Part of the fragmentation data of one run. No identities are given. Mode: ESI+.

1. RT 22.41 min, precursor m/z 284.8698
Vs, over 50%: 164.9205
S, 15 to 50%: 80.9475
M, 4 to 15%: 284.8699

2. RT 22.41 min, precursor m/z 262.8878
Vs, over 50%: 164.9207 / 202.1803
S, 15 to 50%: 80.9476 / 142.9385 / 158.1541 / 177.9575
M, 4 to 15%: 69.9110 / 76.0973 / 147.1101 / 209.8080

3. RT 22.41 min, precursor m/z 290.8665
Vs, over 50%: 164.9205
S, 15 to 50%: 173.4321 / 173.4472
M, 4 to 15%: 58.0197 / 59.8418 / 95.7746 / 104.3860 / 199.5353

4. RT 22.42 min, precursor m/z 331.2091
Vs, over 50%: 331.2101
S, 15 to 50%: 80.9473 / 164.9207 / 221.2084 / 302.8687
M, 4 to 15%: 71.0745 / 147.1113 / 176.9814
W, up to 4%: 202.0777

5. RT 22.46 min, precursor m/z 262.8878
Vs, over 50%: 164.9204 / 202.1803
S, 15 to 50%: 80.9475 / 142.9384 / 158.1537 / 177.9588
M, 4 to 15%: 202.0777

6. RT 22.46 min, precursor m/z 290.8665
Vs, over 50%: 164.9205
S, 15 to 50%: 124.6441 / 173.4435 / 191.6544
M, 4 to 15%: 58.5338 / 71.3545 / 117.8113 / 202.0777

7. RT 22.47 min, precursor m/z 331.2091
Vs, over 50%: 331.2100
S, 15 to 50%: 80.9476 / 163.8059 / 192.8414 / 302.8700
M, 4 to 15%: 202.0777 / 276.0738

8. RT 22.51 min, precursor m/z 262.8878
Vs, over 50%: 164.9201 / 202.1803
S, 15 to 50%: 80.9474 / 92.0345 / 134.9139 / 142.9384 / 158.1539
M, 4 to 15%: 167.1096 / 202.0777

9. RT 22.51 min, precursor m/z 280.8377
Vs, over 50%: 164.9200
S, 15 to 50%: 173.4435
M, 4 to 15%: 66.6913 / 67.5731 / 69.5466 / 76.0716 / 78.3567 / 96.4616

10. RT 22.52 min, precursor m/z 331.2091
Vs, over 50%: 331.2100
S, 15 to 50%: 80.9475 / 98.9835 / 122.0292 / 164.9213 / 221.2234
M, 4 to 15%: 202.0777

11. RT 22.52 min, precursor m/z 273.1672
Vs, over 50%: 273.1671
S, 15 to 50%: 90.9763 / 204.9571
M, 4 to 15%: 61.9873 / 167.0474 / 241.0919
W, up to 4%: 202.0777

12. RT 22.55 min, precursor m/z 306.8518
Vs, over 50%: 164.9206
S, 15 to 50%: 74.0964 / 171.1387 / 245.0825 / 256.1118
M, 4 to 15%: 202.0777

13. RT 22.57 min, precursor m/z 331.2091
Vs, over 50%: 331.2094
S, 15 to 50%: 80.9478 / 162.8211
M, 4 to 15%: 72.9709 / 303.0214
W, up to 4%: 202.0777

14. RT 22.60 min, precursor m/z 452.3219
Vs, over 50%: 317.1968 / 435.2977
S, 15 to 50%: 145.1220 / 163.1333 / 217.1077 / 273.1676 / 452.3217
M, 4 to 15%: 67.8891 / 202.0777 / 255.1596 / 373.1656 / 434.4977

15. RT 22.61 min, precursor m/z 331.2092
Vs, over 50%: 80.9475 / 331.2101
S, 15 to 50%: 98.9840 / 164.9211 / 196.0668 / 199.1091 / 290.3415
M, 4 to 15%: 202.0777 / 289.8739

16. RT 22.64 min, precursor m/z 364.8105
Vs, over 50%: 173.4355
S, 15 to 50%: 69.4682
M, 4 to 15%: 202.0777

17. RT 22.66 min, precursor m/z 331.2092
Vs, over 50%: 80.9477 / 331.2104
S, 15 to 50%: 140.0215 / 147.0982 / 164.9202
M, 4 to 15%: 202.0777

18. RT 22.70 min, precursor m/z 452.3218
Vs, over 50%: 317.1959 / 435.2968
S, 15 to 50%: 145.1219 / 163.1333 / 255.1604 / 452.3232
M, 4 to 15%: 141.9287 / 374.1184 / 384.7960

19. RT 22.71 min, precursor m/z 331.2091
Vs, over 50%: 331.2102
S, 15 to 50%: 80.9473
M, 4 to 15%: 71.0256 / 122.1045 / 202.0777 / 235.2859 / 266.8589 / 289.9322

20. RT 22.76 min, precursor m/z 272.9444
Vs, over 50%: 90.9764
S, 15 to 50%: 204.9573 / 228.1931 / 261.9582 / 262.7864
M, 4 to 15%: 202.0777

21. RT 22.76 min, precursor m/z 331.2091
Vs, over 50%: 80.9474 / 331.2096
M, 4 to 15%: 82.9452 / 128.0392
W, up to 4%: 202.0777

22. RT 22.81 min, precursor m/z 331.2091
Vs, over 50%: 80.9474 / 331.2098
S, 15 to 50%: 78.8805 / 190.2426
M, 4 to 15%: 202.0777

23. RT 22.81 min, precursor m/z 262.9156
Vs, over 50%: 80.9475 / 202.1801
S, 15 to 50%: 158.1536 / 164.9207
M, 4 to 15%: 202.0777

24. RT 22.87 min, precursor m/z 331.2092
Vs, over 50%: 80.9474 / 331.2096
S, 15 to 50%: 164.9206
M, 4 to 15%: 109.0826 / 202.0777

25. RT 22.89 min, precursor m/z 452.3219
Vs, over 50%: 317.1966 / 435.2968
S, 15 to 50%: 145.1219 / 255.1583 / 291.1811 / 452.3236
M, 4 to 15%: 147.1072 / 147.1195 / 163.1333 / 240.3045 / 273.1706

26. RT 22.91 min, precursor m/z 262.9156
Vs, over 50%: 80.9474
S, 15 to 50%: 158.1538 / 164.9198 / 202.1795
M, 4 to 15%: 131.0647 / 147.1042 / 257.9038

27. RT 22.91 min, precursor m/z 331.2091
Vs, over 50%: 331.2099
S, 15 to 50%: 80.9476
M, 4 to 15%: 120.0124 / 177.1886 / 202.0777

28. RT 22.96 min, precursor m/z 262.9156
Vs, over 50%: 80.9474
S, 15 to 50%: 116.1066 / 151.8136 / 158.1542 / 164.9209 / 202.1796 / 208.7741
M, 4 to 15%: 63.0020 / 202.0777

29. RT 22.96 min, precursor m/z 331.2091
Vs, over 50%: 80.9474 / 331.2098
S, 15 to 50%: 74.9782 / 147.1062 / 230.8352
M, 4 to 15%: 202.0777

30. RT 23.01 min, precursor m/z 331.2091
Vs, over 50%: 80.9475 / 331.2101
M, 4 to 15%: 159.8578 / 202.0777

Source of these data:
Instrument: Orbitrap ID-X
Run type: pooled QC
Method: reverse phase, positive mode, MS/MS without DDA, Orbitrap ID-X
Study: Komagataella phaffii lipids RP IDX
